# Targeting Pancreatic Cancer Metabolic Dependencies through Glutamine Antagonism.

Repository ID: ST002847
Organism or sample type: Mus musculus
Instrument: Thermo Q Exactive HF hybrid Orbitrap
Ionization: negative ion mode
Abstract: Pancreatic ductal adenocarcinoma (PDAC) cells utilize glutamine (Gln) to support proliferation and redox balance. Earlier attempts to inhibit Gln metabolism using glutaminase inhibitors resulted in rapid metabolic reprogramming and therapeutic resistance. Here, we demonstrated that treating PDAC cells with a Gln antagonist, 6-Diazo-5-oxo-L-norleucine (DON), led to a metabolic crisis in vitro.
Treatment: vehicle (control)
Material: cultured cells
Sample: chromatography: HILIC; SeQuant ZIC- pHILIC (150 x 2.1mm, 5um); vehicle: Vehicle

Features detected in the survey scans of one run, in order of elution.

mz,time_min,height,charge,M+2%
128.0349,19.92,4.2e4,-,-
167.0566,19.92,3.0e4,-,-
76.9811,19.92,2.7e4,-,-
132.8669,19.92,2.6e4,-,-
106.0396,19.95,5.7e4,-,-
134.9722,19.95,3.5e4,-,-
94.9961,19.97,1.2e5,-,-
158.9432,19.97,5.8e4,-,-
91.0365,19.97,5.4e4,-,-
172.9982,19.97,5.3e4,-,-
155.9461,19.97,4.1e4,-,-
153.1117,19.97,3.3e4,-,-
126.9038,20.01,1.1e5,-,-
121.9475,20.01,2.9e4,-,-
139.0058,20.03,9.7e4,-,-
94.9628,20.06,1.1e5,-,-
93.0176,20.06,4.5e4,-,-
172.9166,20.08,5.2e4,-,-
91.0055,20.08,5.1e4,-,-
127.9829,20.08,4.1e4,-,-
169.0972,20.10,4.3e4,-,-
170.0194,20.10,3.5e4,-,-
156.9426,20.10,3.5e4,-,-
94.9630,20.12,9.7e4,-,-
172.9987,20.12,5.1e4,-,-
74.0236,20.22,2.9e4,-,-
235.0780,20.24,4.8e4,-,-
178.0590,20.24,4.7e4,-,-
293.0625,20.24,3.1e4,-,-
76.9812,20.24,2.7e4,-,-
183.1576,20.24,2.6e4,-,-
195.0855,20.26,1.4e5,-,-
94.9964,20.26,1.1e5,-,-
91.0368,20.26,5.2e4,-,-
183.1563,20.26,3.2e4,-,-
121.9482,20.26,3.0e4,-,-
301.0496,20.26,2.8e4,-,-
182.1084,20.28,2.9e4,-,-
187.0702,20.30,5.3e4,-,-
174.1070,20.30,4.5e4,-,-
